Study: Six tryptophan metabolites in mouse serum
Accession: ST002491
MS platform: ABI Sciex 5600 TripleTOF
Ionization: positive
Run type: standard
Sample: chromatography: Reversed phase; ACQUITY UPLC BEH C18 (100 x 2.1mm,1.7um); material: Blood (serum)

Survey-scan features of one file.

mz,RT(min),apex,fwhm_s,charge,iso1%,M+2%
239.160,0.17,5.4e1,34,-,-,-
393.298,0.22,1.4e2,21,-,-,-
348.067,0.26,5.4e1,31,-,-,-
53.939,0.26,4.4e1,39,-,-,-
94.965,0.30,3.6e1,31,-,-,-
195.100,0.35,1.4e2,18,-,-,-
241.883,0.35,1.1e2,23,-,-,-
141.937,0.35,9.5e1,21,-,-,-
279.863,0.35,9.0e1,23,-,-,-
218.930,0.35,9.0e1,18,-,-,-
221.150,0.35,6.6e1,21,-,-,-
121.065,0.35,5.9e1,16,-,-,-
385.311,0.35,5.8e1,18,-,-,-
134.941,0.35,5.7e1,18,-,-,-
75.044,0.35,4.7e1,28,-,-,-
155.001,0.35,4.6e1,23,-,-,-
153.128,0.35,3.7e1,16,-,-,-
277.218,0.39,5.6e1,41,-,-,-
411.753,0.39,4.4e1,21,-,-,-
185.114,0.43,1.2e2,23,-,-,-
297.084,0.43,9.0e1,41,-,-,-
134.080,0.43,6.8e1,75,-,-,-
416.375,0.43,6.5e1,26,-,-,-
273.891,0.43,6.0e1,26,-,-,-
332.282,0.43,5.9e1,21,-,-,-
373.102,0.43,5.5e1,21,-,-,-
353.834,0.43,5.4e1,26,-,-,-
177.055,0.43,4.5e1,28,-,-,-
414.273,0.43,4.1e1,13,-,-,-
193.082,0.43,4.0e1,28,-,-,-
237.147,0.43,3.6e1,47,-,-,-
127.975,0.43,3.4e1,39,-,-,-
193.919,0.48,1.1e2,36,-,-,-
275.162,0.48,7.3e1,62,-,-,-
113.940,0.48,4.2e1,34,-,-,-
321.785,0.48,3.9e1,23,-,-,-
121.100,0.48,3.8e1,16,-,-,-
132.932,0.48,2.7e1,13,-,-,-
331.208,0.52,7.5e1,49,-,-,-
295.853,0.52,7.4e1,23,-,-,-
234.862,0.52,6.5e1,13,-,-,-
273.170,0.56,4.5e1,34,-,-,-
341.841,0.61,1.1e2,41,-,-,-
285.848,0.61,8.0e1,21,-,-,-
301.141,0.61,7.5e1,65,-,-,-
414.266,0.61,6.2e1,21,-,-,-
239.163,0.61,5.7e1,34,-,-,-
170.097,0.61,4.2e1,16,-,-,-
295.837,0.65,7.5e1,36,-,-,-
400.166,0.65,4.9e1,21,-,-,-
315.177,0.65,3.7e1,13,-,-,-
216.099,0.69,8.4e1,8,-,-,-
179.105,0.69,4.4e1,10,-,-,-
121.064,0.69,4.1e1,49,-,-,-
164.921,0.69,3.6e1,26,-,-,-
194.117,0.74,2.9e2,16,-,-,-
122.964,0.74,1.8e2,21,-,-,-
293.857,0.74,1.1e2,13,-,-,-
115.963,0.74,6.9e1,21,-,-,-
68.993,0.74,6.7e1,23,-,-,-
82.996,0.74,5.9e1,16,-,-,-
209.943,0.74,5.9e1,21,-,-,-
178.122,0.74,3.9e1,49,-,-,-
139.109,0.74,3.3e1,13,-,-,-
436.343,0.78,8.5e1,36,-,-,-
167.075,0.82,4.4e1,26,-,-,-
419.315,0.82,4.4e1,21,-,-,-
110.008,0.87,3.8e2,10,-,-,-
56.964,0.87,3.3e2,13,-,-,-
230.891,0.87,3.1e2,21,-,-,-
219.898,0.87,2.7e2,16,-,-,-
61.007,0.87,2.0e2,13,-,-,-
247.892,0.87,2.0e2,16,-,-,-
286.833,0.87,8.1e1,36,-,-,-
108.961,0.87,7.4e1,49,-,-,-
218.867,0.87,3.9e1,28,-,-,-
341.094,0.91,1.1e2,44,-,-,-
171.993,0.91,1.0e2,23,-,-,-
315.847,0.91,9.8e1,16,-,-,-
371.311,0.91,8.5e1,8,-,-,-
218.928,0.91,7.3e1,26,-,-,-
174.954,0.91,6.6e1,31,-,-,-
142.992,0.91,3.9e1,21,-,-,-
347.817,0.95,1.4e2,13,-,-,-
245.078,0.95,1.3e2,16,-,-,-
144.063,0.95,8.3e1,23,-,-,-
236.835,0.95,8.0e1,13,-,-,-
64.005,0.95,3.5e1,26,-,-,-
301.856,0.99,3.5e1,23,-,-,-
245.895,1.04,1.9e2,10,-,-,-
286.921,1.04,1.3e2,16,-,-,-
205.085,1.04,6.4e1,31,-,-,-
186.981,1.04,5.6e1,44,-,-,-
273.887,1.04,5.5e1,31,-,-,-
209.945,1.04,5.2e1,23,-,-,-
113.941,1.04,3.9e1,16,-,-,-
313.879,1.04,3.9e1,28,-,-,-
237.864,1.04,2.9e1,13,-,-,-
237.940,1.08,8.4e1,23,-,-,-
359.205,1.08,8.3e1,21,-,-,-
235.168,1.08,8.3e1,62,-,-,-
363.791,1.08,7.1e1,13,-,-,-
256.890,1.08,6.8e1,21,-,-,-
123.055,1.08,6.2e1,16,-,-,-
115.960,1.08,5.3e1,28,-,-,-
136.075,1.08,4.0e1,31,-,-,-
610.181,1.08,3.3e1,13,-,-,-
155.001,1.08,2.9e1,13,-,-,-
336.132,1.12,6.1e1,18,-,-,-
107.951,1.12,5.9e1,44,-,-,-
153.055,1.12,4.5e1,16,-,-,-
355.066,1.17,7.1e1,13,-,-,-
284.834,1.17,6.9e1,18,-,-,-
80.049,1.17,5.7e1,23,-,-,-
536.164,1.17,5.0e1,16,-,-,-
162.969,1.21,3.0e2,8,-,-,-
365.105,1.21,1.8e2,8,-,-,-
245.079,1.21,9.1e1,16,-,-,-
436.342,1.21,7.9e1,23,-,-,-
361.232,1.21,5.9e1,10,-,-,-
69.012,1.21,4.2e1,44,-,-,-
150.931,1.21,3.8e1,13,-,-,-
60.044,1.25,1.7e2,13,-,-,-
281.051,1.25,6.6e1,16,-,-,-
255.830,1.25,4.9e1,21,-,-,-
177.054,1.25,4.3e1,23,-,-,-
445.122,1.30,9.0e1,39,-,-,-
333.813,1.30,6.7e1,23,-,-,-
172.977,1.30,6.6e1,13,-,-,-
310.114,1.30,6.3e1,21,-,-,-
160.966,1.30,6.2e1,23,-,-,-
141.070,1.30,4.8e1,16,-,-,-
115.938,1.30,3.4e1,18,-,-,-
257.249,1.34,7.9e1,13,-,-,-
279.160,1.34,6.0e1,44,-,-,-
257.146,1.38,1.7e2,26,-,-,-
336.129,1.38,9.6e1,23,-,-,-
114.985,1.43,1.5e2,21,-,-,-
330.846,1.43,6.1e1,18,-,-,-
194.117,1.51,2.9e2,13,-,-,-
331.815,1.51,1.6e2,31,-,-,-
100.956,1.51,1.4e2,21,-,-,-
146.935,1.51,1.2e2,26,-,-,-
55.011,1.51,8.5e1,18,-,-,-
129.057,1.51,8.1e1,23,-,-,-
132.963,1.51,6.6e1,18,-,-,-
384.252,1.51,5.6e1,31,-,-,-
123.044,1.51,3.2e1,85,-,-,-
296.864,1.56,1.5e2,8,-,-,-
55.005,1.60,1.3e2,26,-,-,-
295.852,1.60,1.2e2,26,-,-,-
408.789,1.60,1.1e2,23,-,-,-
68.993,1.60,1.1e2,13,-,-,-
285.880,1.60,7.4e1,23,-,-,-
77.343,1.60,6.3e1,18,-,-,-
122.963,1.64,2.8e2,18,-,-,-
193.096,1.64,1.6e2,10,-,-,-
171.993,1.64,1.1e2,10,-,-,-
108.960,1.64,8.6e1,23,-,-,-
174.952,1.64,6.6e1,18,-,-,-
436.343,1.64,6.4e1,10,-,-,-
177.091,1.64,6.2e1,10,-,-,-
446.118,1.64,5.8e1,31,-,-,-
253.177,1.64,5.5e1,26,-,-,-
129.934,1.64,3.8e1,16,-,-,-
88.076,1.64,3.1e1,10,-,-,-
172.955,1.69,5.7e1,28,-,-,-
293.855,1.73,1.3e2,31,-,-,-
336.864,1.73,7.1e1,21,-,-,-
101.964,1.73,6.9e1,36,-,-,-
69.009,1.73,5.3e1,23,-,-,-
226.959,1.73,4.3e1,26,-,-,-
131.929,1.77,2.6e2,78,-,-,-
159.964,1.77,2.1e2,49,-,-,-
239.088,1.77,1.7e2,34,-,-,-
140.993,1.77,1.4e2,21,-,-,-
159.112,1.77,1.2e2,21,-,-,-
176.983,1.77,1.1e2,18,-,-,-
271.262,1.77,8.8e1,34,-,-,-
157.966,1.77,8.6e1,34,-,-,-
87.923,1.77,8.3e1,16,-,-,-
82.996,1.77,7.0e1,23,-,-,-
118.941,1.77,6.7e1,36,-,-,-
69.044,1.77,6.3e1,47,-,-,-
265.182,1.77,6.2e1,23,-,-,-
343.843,1.77,4.2e1,21,-,-,-
167.917,1.81,1.6e2,49,-,-,-
519.140,1.81,1.5e2,16,-,-,-
209.942,1.81,1.2e2,28,-,-,-
234.947,1.81,7.4e1,21,-,-,-
115.937,1.81,6.9e1,21,-,-,-
67.021,1.81,3.5e1,10,-,-,-
173.079,1.86,1.9e2,16,-,-,-
275.160,1.86,1.3e2,16,-,-,-
257.148,1.86,1.3e2,36,-,-,-
256.079,1.86,1.1e2,21,-,-,-
229.146,1.86,9.6e1,18,-,-,-
235.168,1.86,8.8e1,26,-,-,-
73.944,1.86,8.2e1,52,-,-,-
94.965,1.86,7.2e1,21,-,-,-
